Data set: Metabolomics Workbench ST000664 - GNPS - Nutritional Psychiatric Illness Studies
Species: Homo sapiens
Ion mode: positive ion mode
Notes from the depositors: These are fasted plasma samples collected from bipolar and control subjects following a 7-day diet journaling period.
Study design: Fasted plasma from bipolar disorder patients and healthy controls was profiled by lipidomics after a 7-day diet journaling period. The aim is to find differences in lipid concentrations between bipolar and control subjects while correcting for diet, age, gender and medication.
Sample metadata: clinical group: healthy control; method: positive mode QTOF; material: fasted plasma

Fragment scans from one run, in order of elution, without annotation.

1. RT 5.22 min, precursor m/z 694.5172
strong (>30%): 694.518 579.535
medium (5-30%): 492.470 664.978
weak (<5%): 474.478 458.418 448.778 677.448 654.401 184.072 357.248 474.456 624.398 654.424 677.415

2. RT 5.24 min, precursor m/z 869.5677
strong (>30%): 675.539
medium (5-30%): 184.073 869.565

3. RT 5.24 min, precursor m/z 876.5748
strong (>30%): 599.500
medium (5-30%): 859.532 313.274

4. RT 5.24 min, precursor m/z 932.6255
strong (>30%): 259.167 932.618 915.586 897.579 859.535
medium (5-30%): 915.616 785.469 841.515 803.461 599.513 639.414
weak (<5%): 637.402 872.479 841.488

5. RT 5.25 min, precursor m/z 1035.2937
strong (>30%): 697.523 698.527 1035.290
medium (5-30%): 638.444
weak (<5%): 639.462 514.477

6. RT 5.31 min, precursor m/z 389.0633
strong (>30%): 195.036
medium (5-30%): 116.968 371.055 389.064
weak (<5%): 134.979

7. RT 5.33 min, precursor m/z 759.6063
strong (>30%): 701.557 184.073
medium (5-30%): 759.602

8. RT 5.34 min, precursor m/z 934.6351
strong (>30%): 934.639
medium (5-30%): 749.424 693.359 527.299 637.300 731.415 805.487 471.236 581.235 675.352 415.174
weak (<5%): 619.291 563.226 639.421 583.367 861.547 787.481 899.603

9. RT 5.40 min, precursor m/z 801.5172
strong (>30%): 739.508 503.295 184.072 444.219
medium (5-30%): 702.554 682.423 757.521 742.464 458.216 720.542
weak (<5%): 618.447 602.512 783.527 446.240 521.299 504.311 770.528 723.530

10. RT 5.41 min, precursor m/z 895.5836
strong (>30%): 701.558
medium (5-30%): 895.589 184.073

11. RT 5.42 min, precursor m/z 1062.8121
strong (>30%): 723.540 701.557
medium (5-30%): 1062.826 184.072 664.465
weak (<5%): 540.472 724.547

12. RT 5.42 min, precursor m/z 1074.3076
strong (>30%): 723.538 1074.319 724.543
medium (5-30%): 664.470 665.467 540.470

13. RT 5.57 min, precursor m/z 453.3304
strong (>30%): 453.334
medium (5-30%): 187.036 435.383 259.068
weak (<5%): 195.035 217.017 379.297 187.113 239.149

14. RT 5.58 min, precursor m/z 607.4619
strong (>30%): 607.469
medium (5-30%): 59.063 547.351 413.274 217.018 469.357 529.366 413.257 528.345
weak (<5%): 545.327 195.036

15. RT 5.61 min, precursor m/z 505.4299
strong (>30%): 59.063 505.434

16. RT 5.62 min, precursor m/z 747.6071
strong (>30%): 689.555 747.600 184.073
medium (5-30%): 729.591

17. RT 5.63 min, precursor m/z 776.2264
strong (>30%): 776.231 371.102 593.452 355.070 184.073 717.445
medium (5-30%): 429.089 503.113 281.050 519.131 741.195 341.019 445.112 185.077 297.076 267.000 389.111
weak (<5%): 503.087

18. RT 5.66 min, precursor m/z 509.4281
strong (>30%): 509.427 59.063
medium (5-30%): 451.373 409.334 451.389 474.353 474.386 449.009 177.093 99.122 391.314
weak (<5%): 293.211 492.453 474.365 165.090 151.079 307.222

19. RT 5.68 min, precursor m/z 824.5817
strong (>30%): 824.578
medium (5-30%): 184.073 766.532
weak (<5%): 764.499 639.540 765.572 752.518 683.482 776.514 641.552 807.541 743.546 641.590 625.544 641.507 625.504 821.895 806.627

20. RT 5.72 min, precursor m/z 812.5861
strong (>30%): 754.531 812.585
medium (5-30%): 184.073 627.528

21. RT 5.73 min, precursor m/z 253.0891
strong (>30%): 195.036 116.968 59.063
medium (5-30%): 253.091 134.979

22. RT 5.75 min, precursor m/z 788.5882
strong (>30%): 730.535 788.588
medium (5-30%): 184.073

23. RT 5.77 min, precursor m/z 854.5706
strong (>30%): 854.566
medium (5-30%): 577.516 184.073
weak (<5%): 837.542

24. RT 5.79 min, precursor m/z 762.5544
strong (>30%): 762.556
medium (5-30%): 184.073 621.485 577.513 704.575
weak (<5%): 704.516 573.488 703.575 185.074 313.278

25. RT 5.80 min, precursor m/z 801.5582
strong (>30%): 219.175 184.073
medium (5-30%): 784.520 185.078 784.552 444.223

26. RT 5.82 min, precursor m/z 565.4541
strong (>30%): 371.055 565.454 195.036
medium (5-30%): 489.391 329.003 59.062 310.996 268.950 429.359
weak (<5%): 550.437 116.967 429.378

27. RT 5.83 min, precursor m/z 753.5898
strong (>30%): 753.581 184.073
medium (5-30%): 694.448 570.454 548.465
weak (<5%): 548.484 725.538 654.446 185.080 569.448 726.539 146.984 542.480 543.500 725.569 124.997 86.099 253.087

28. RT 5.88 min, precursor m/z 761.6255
strong (>30%): 703.573
medium (5-30%): 184.074 761.624

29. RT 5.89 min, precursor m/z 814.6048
strong (>30%): 756.552
medium (5-30%): 814.603 184.073

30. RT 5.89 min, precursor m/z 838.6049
strong (>30%): 780.552
medium (5-30%): 838.605 184.074
